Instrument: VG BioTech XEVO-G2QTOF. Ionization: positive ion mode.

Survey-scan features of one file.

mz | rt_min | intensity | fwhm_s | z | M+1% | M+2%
160.097 | 9.36 | 1.2e2 | 2 | - | - | -
449.103 | 9.37 | 1.6e2 | 2 | - | - | -
148.061 | 9.38 | 1.4e2 | 4 | - | - | -
111.518 | 9.38 | 1.8e2 | 4 | - | - | -
94.044 | 9.38 | 1.4e2 | 4 | - | - | -
110.019 | 9.41 | 2.4e2 | 3 | - | - | -
131.533 | 9.41 | 2.4e2 | 3 | - | - | -
281.248 | 9.41 | 2.0e2 | 3 | - | - | -
141.986 | 9.41 | 1.6e2 | 3 | - | - | -
143.961 | 9.41 | 1.3e2 | 2 | - | - | -
109.521 | 9.41 | 1.3e2 | 3 | - | - | -
284.910 | 9.41 | 1.4e2 | 5 | - | - | -
149.931 | 9.42 | 1.7e2 | 4 | - | - | -
188.959 | 9.42 | 1.7e2 | 3 | - | - | -
157.998 | 9.42 | 1.3e2 | 3 | - | - | -
255.230 | 9.42 | 2.5e2 | 4 | - | - | -
141.981 | 9.43 | 3.5e2 | 5 | - | - | -
111.520 | 9.43 | 4.1e2 | 10 | - | - | -
158.959 | 9.43 | 1.6e2 | 1 | - | - | -
165.981 | 9.43 | 1.5e2 | 2 | - | - | -
94.046 | 9.44 | 1.9e2 | 1 | - | - | -
130.048 | 9.44 | 1.9e2 | 2 | - | - | -
188.955 | 9.44 | 1.4e2 | 2 | - | - | -
147.928 | 9.44 | 2.3e2 | 1 | - | - | -
163.035 | 9.44 | 2.0e2 | 1 | - | - | -
140.997 | 9.45 | 2.5e2 | 4 | - | - | -
141.981 | 9.45 | 1.9e2 | 1 | - | - | -
235.169 | 9.45 | 1.6e2 | 2 | - | - | -
142.988 | 9.45 | 1.4e2 | 2 | - | - | -
151.030 | 9.45 | 1.3e2 | 1 | - | - | -
381.068 | 9.45 | 1.2e2 | 2 | - | - | -
223.989 | 9.45 | 2.2e2 | 9 | - | - | -
142.122 | 9.45 | 2.2e2 | 6 | - | - | -
279.237 | 9.45 | 2.0e2 | 2 | - | - | -
147.930 | 9.46 | 1.3e2 | 2 | - | - | -
227.200 | 9.47 | 1.4e2 | 2 | - | - | -
171.149 | 9.47 | 1.6e2 | 5 | - | - | -
140.994 | 9.47 | 2.1e2 | 4 | - | - | -
182.964 | 9.47 | 1.3e2 | 1 | - | - | -
158.003 | 9.48 | 2.4e2 | 4 | - | - | -
147.934 | 9.48 | 1.5e2 | 1 | - | - | -
141.986 | 9.50 | 1.8e2 | 2 | - | - | -
142.123 | 9.50 | 2.5e2 | 3 | - | - | -
106.085 | 9.50 | 1.7e2 | 1 | - | - | -
148.060 | 9.50 | 1.5e2 | 4 | - | - | -
195.993 | 9.51 | 1.4e2 | 8 | - | - | -
279.228 | 9.51 | 1.6e2 | 4 | - | - | -
149.928 | 9.52 | 1.2e2 | 4 | - | - | -
91.502 | 9.52 | 2.7e2 | 2 | - | - | -
156.990 | 9.52 | 2.3e2 | 3 | - | - | -
127.037 | 9.53 | 1.3e2 | 2 | - | - | -
128.108 | 9.53 | 1.3e2 | 2 | - | - | -
91.506 | 9.53 | 2.5e2 | 3 | - | - | -
279.234 | 9.54 | 2.2e2 | 2 | - | - | -
139.989 | 9.55 | 3.8e2 | 4 | - | - | -
111.521 | 9.55 | 4.1e2 | 4 | - | - | -
158.001 | 9.55 | 1.8e2 | 4 | - | - | -
130.008 | 9.55 | 1.5e2 | 5 | - | - | -
284.914 | 9.56 | 1.7e2 | 6 | - | - | -
148.059 | 9.56 | 1.3e2 | 4 | - | - | -
186.974 | 9.56 | 1.3e2 | 3 | - | - | -
142.120 | 9.59 | 2.8e2 | 7 | - | - | -
190.957 | 9.59 | 2.0e2 | 3 | - | - | -
186.985 | 9.59 | 1.8e2 | 3 | - | - | -
114.016 | 9.59 | 1.5e2 | 5 | - | - | -
353.082 | 9.59 | 1.3e2 | 3 | - | - | -
147.930 | 9.59 | 1.7e2 | 5 | - | - | -
156.988 | 9.59 | 1.4e2 | 4 | - | - | -
94.044 | 9.60 | 2.3e2 | 5 | - | - | -
449.110 | 9.60 | 1.9e2 | 3 | - | - | -
149.930 | 9.60 | 1.6e2 | 4 | - | - | -
113.016 | 9.61 | 3.2e2 | 5 | - | - | -
130.050 | 9.62 | 1.9e2 | 1 | - | - | -
281.247 | 9.62 | 1.8e2 | 4 | - | - | -
101.071 | 9.62 | 1.5e2 | 2 | - | - | -
140.993 | 9.63 | 1.5e2 | 1 | - | - | -
112.522 | 9.63 | 1.7e2 | 3 | - | - | -
142.993 | 9.63 | 1.2e2 | 2 | - | - | -
213.182 | 9.64 | 1.3e2 | 1 | - | - | -
156.988 | 9.64 | 2.4e2 | 4 | - | - | -
279.232 | 9.64 | 1.7e2 | 2 | - | - | -
190.956 | 9.64 | 1.6e2 | 2 | - | - | -
256.913 | 9.64 | 1.6e2 | 3 | - | - | -
223.983 | 9.64 | 1.3e2 | 3 | - | - | -
91.503 | 9.65 | 2.6e2 | 2 | - | - | -
141.982 | 9.65 | 2.2e2 | 2 | - | - | -
353.204 | 9.65 | 1.5e2 | 2 | - | - | -
381.083 | 9.65 | 1.2e2 | 2 | - | - | -
255.230 | 9.65 | 2.5e2 | 4 | - | - | -
449.108 | 9.65 | 2.1e2 | 1 | - | - | -
355.109 | 9.65 | 1.6e2 | 2 | - | - | -
158.005 | 9.65 | 1.3e2 | 3 | - | - | -
284.913 | 9.65 | 1.2e2 | 1 | - | - | -
186.981 | 9.66 | 3.9e2 | 2 | - | - | -
131.533 | 9.66 | 2.4e2 | 1 | - | - | -
281.241 | 9.67 | 1.5e2 | 2 | - | - | -
85.074 | 9.67 | 1.4e2 | 2 | - | - | -
142.989 | 9.67 | 1.3e2 | 2 | - | - | -
279.230 | 9.67 | 2.0e2 | 7 | - | - | -
142.123 | 9.67 | 3.2e2 | 2 | - | - | -
158.959 | 9.67 | 2.4e2 | 8 | - | - | -
99.512 | 9.67 | 1.2e2 | 7 | - | - | -
182.959 | 9.67 | 1.2e2 | 4 | - | - | -
188.957 | 9.68 | 1.8e2 | 1 | - | - | -
141.980 | 9.68 | 2.4e2 | 5 | - | - | -
224.158 | 9.69 | 2.2e2 | 2 | - | - | -
141.984 | 9.69 | 2.2e2 | 1 | - | - | -
130.043 | 9.69 | 1.2e2 | 2 | - | - | -
354.416 | 9.69 | 3.9e2 | 1 | - | - | -
91.506 | 9.69 | 2.5e2 | 1 | - | - | -
284.909 | 9.69 | 1.8e2 | 2 | - | - | -
142.120 | 9.70 | 3.6e2 | 1 | - | - | -
255.234 | 9.70 | 1.9e2 | 2 | - | - | -
195.988 | 9.70 | 1.2e2 | 3 | - | - | -
354.405 | 9.70 | 2.9e2 | 2 | - | - | -
114.015 | 9.70 | 1.4e2 | 4 | - | - | -
186.979 | 9.71 | 2.7e2 | 7 | - | - | -
147.931 | 9.71 | 1.9e2 | 5 | - | - | -
156.993 | 9.71 | 1.5e2 | 4 | - | - | -
91.502 | 9.72 | 2.8e2 | 4 | - | - | -
112.517 | 9.72 | 2.7e2 | 7 | - | - | -
283.265 | 9.72 | 1.5e2 | 4 | - | - | -
113.016 | 9.73 | 3.4e2 | 4 | - | - | -
354.411 | 9.73 | 2.3e2 | 3 | - | - | -
157.999 | 9.73 | 1.6e2 | 3 | - | - | -
147.931 | 9.73 | 1.5e2 | 4 | - | - | -
255.231 | 9.76 | 3.2e2 | 3 | - | - | -
94.046 | 9.76 | 2.4e2 | 2 | - | - | -
158.959 | 9.76 | 2.0e2 | 3 | - | - | -
110.020 | 9.76 | 2.0e2 | 5 | - | - | -
158.005 | 9.76 | 1.2e2 | 4 | - | - | -
151.032 | 9.76 | 1.8e2 | 3 | - | - | -
101.071 | 9.77 | 1.6e2 | 3 | - | - | -
182.962 | 9.77 | 1.5e2 | 3 | - | - | -
153.123 | 9.77 | 1.5e2 | 2 | - | - | -
142.989 | 9.77 | 1.4e2 | 2 | - | - | -
224.161 | 9.77 | 3.5e2 | 1 | - | - | -
224.169 | 9.78 | 3.6e2 | 2 | - | - | -
158.961 | 9.78 | 1.9e2 | 4 | - | - | -
149.929 | 9.78 | 1.8e2 | 7 | - | - | -
90.508 | 9.79 | 3.0e2 | 3 | - | - | -
140.995 | 9.79 | 2.2e2 | 6 | - | - | -
279.231 | 9.79 | 1.3e2 | 1 | - | - | -
188.955 | 9.79 | 1.3e2 | 3 | - | - | -
186.983 | 9.79 | 2.6e2 | 1 | - | - | -
284.915 | 9.79 | 1.9e2 | 2 | - | - | -
151.035 | 9.79 | 1.5e2 | 4 | - | - | -
110.016 | 9.79 | 1.4e2 | 1 | - | - | -
223.990 | 9.80 | 1.6e2 | 4 | - | - | -
186.980 | 9.82 | 3.8e2 | 2 | - | - | -
284.909 | 9.83 | 1.3e2 | 8 | - | - | -
148.058 | 9.84 | 1.3e2 | 3 | - | - | -
106.086 | 9.84 | 1.3e2 | 3 | - | - | -
160.985 | 9.84 | 1.2e2 | 3 | - | - | -
354.413 | 9.85 | 1.3e2 | 2 | - | - | -
224.158 | 9.86 | 2.6e2 | 3 | - | - | -
91.501 | 9.86 | 2.0e2 | 3 | - | - | -
188.959 | 9.86 | 1.7e2 | 2 | - | - | -
149.927 | 9.86 | 1.3e2 | 2 | - | - | -
156.992 | 9.87 | 1.2e2 | 3 | - | - | -
130.048 | 9.87 | 1.7e2 | 9 | - | - | -
131.532 | 9.88 | 1.9e2 | 5 | - | - | -
297.239 | 9.88 | 1.5e2 | 8 | - | - | -
281.242 | 9.88 | 1.4e2 | 5 | - | - | -
178.991 | 9.88 | 1.4e2 | 4 | - | - | -
399.249 | 9.88 | 1.2e2 | 2 | - | - | -
224.162 | 9.89 | 4.1e2 | 2 | 1 | 24 | -
139.990 | 9.89 | 3.1e2 | 4 | - | - | -
91.506 | 9.89 | 2.6e2 | 3 | - | - | -
143.958 | 9.89 | 1.6e2 | 3 | - | - | -
94.044 | 9.92 | 3.3e2 | 2 | - | - | -
156.988 | 9.92 | 1.9e2 | 3 | - | - | -
153.126 | 9.92 | 1.7e2 | 3 | - | - | -
160.095 | 9.92 | 1.3e2 | 3 | - | - | -
522.352 | 9.92 | 2.3e2 | 2 | - | - | -
91.499 | 9.93 | 2.0e2 | 1 | - | - | -
91.503 | 9.93 | 2.8e2 | 5 | - | - | -
113.016 | 9.94 | 3.3e2 | 5 | - | - | -
449.110 | 9.94 | 2.0e2 | 4 | - | - | -
160.981 | 9.94 | 1.6e2 | 1 | - | - | -
223.987 | 9.94 | 1.5e2 | 3 | - | - | -
224.167 | 9.94 | 3.4e2 | 3 | - | - | -
256.921 | 9.94 | 1.2e2 | 4 | - | - | -
255.232 | 9.94 | 4.0e2 | 1 | - | - | -
223.992 | 9.95 | 2.4e2 | 1 | - | - | -
449.103 | 9.95 | 2.2e2 | 2 | - | - | -
147.934 | 9.95 | 1.8e2 | 3 | - | - | -
182.962 | 9.97 | 1.4e2 | 3 | - | - | -
102.032 | 9.97 | 1.3e2 | 1 | - | - | -
283.266 | 9.97 | 2.7e2 | 2 | - | - | -
160.097 | 9.97 | 1.6e2 | 1 | - | - | -
158.985 | 9.97 | 1.3e2 | 5 | - | - | -
112.517 | 9.97 | 2.0e2 | 6 | - | - | -
140.992 | 9.97 | 1.7e2 | 2 | - | - | -
113.014 | 9.98 | 2.7e2 | 3 | - | - | -
158.962 | 9.98 | 2.0e2 | 1 | - | - | -
190.958 | 9.98 | 1.6e2 | 2 | - | - | -
90.505 | 9.98 | 4.4e2 | 2 | - | - | -
141.982 | 9.98 | 2.1e2 | 5 | - | - | -
354.409 | 9.98 | 1.5e2 | 2 | - | - | -
